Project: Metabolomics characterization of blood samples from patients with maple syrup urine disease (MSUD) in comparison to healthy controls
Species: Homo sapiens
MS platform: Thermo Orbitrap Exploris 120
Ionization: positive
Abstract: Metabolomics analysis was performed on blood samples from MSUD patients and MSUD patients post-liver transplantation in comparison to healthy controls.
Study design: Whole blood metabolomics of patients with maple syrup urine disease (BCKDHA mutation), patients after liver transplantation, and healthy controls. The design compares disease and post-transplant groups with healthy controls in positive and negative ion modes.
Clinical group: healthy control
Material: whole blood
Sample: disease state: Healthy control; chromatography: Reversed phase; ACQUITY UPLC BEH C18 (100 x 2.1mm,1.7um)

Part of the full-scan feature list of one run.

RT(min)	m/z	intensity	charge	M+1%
1.57	235.670	2.7e5	-	-
1.57	244.645	2.5e5	-	-
1.57	130.050	2.5e5	-	-
1.57	289.140	2.3e5	-	-
1.57	411.618	2.2e5	-	-
1.57	242.151	2.1e5	-	-
1.57	154.050	2.1e5	-	-
1.57	238.107	2.1e5	-	-
1.57	144.066	2.0e5	-	-
1.57	340.684	1.9e5	-	-
1.57	184.097	1.7e5	-	-
1.58	295.129	1.2e6	-	-
1.58	78.882	6.9e5	-	-
1.58	237.087	6.6e5	-	-
1.58	258.610	6.5e5	-	-
1.58	279.134	5.9e5	-	-
1.58	478.149	5.5e5	-	-
1.58	92.011	4.8e5	-	-
1.58	217.155	4.6e5	-	-
1.58	92.029	3.8e5	-	-
1.58	450.154	3.6e5	-	-
1.58	334.107	3.4e5	-	-
1.58	302.160	3.4e5	-	-
1.58	461.134	3.2e5	-	-
1.58	478.186	3.1e5	-	-
1.58	200.092	2.3e5	-	-
1.58	130.086	2.3e5	-	-
1.58	100.112	2.1e5	-	-
1.58	403.620	1.9e5	-	-
1.58	621.068	1.3e6	-	-
1.58	712.650	8.6e5	-	-
1.58	246.145	8.5e5	-	-
1.58	621.820	7.9e5	-	-
1.58	103.054	7.1e5	-	-
1.58	100.510	6.1e5	-	-
1.58	309.174	5.3e5	-	-
1.58	78.898	4.9e5	-	-
1.58	273.655	4.5e5	-	-
1.58	239.139	4.2e5	-	-
1.58	486.165	4.0e5	-	-
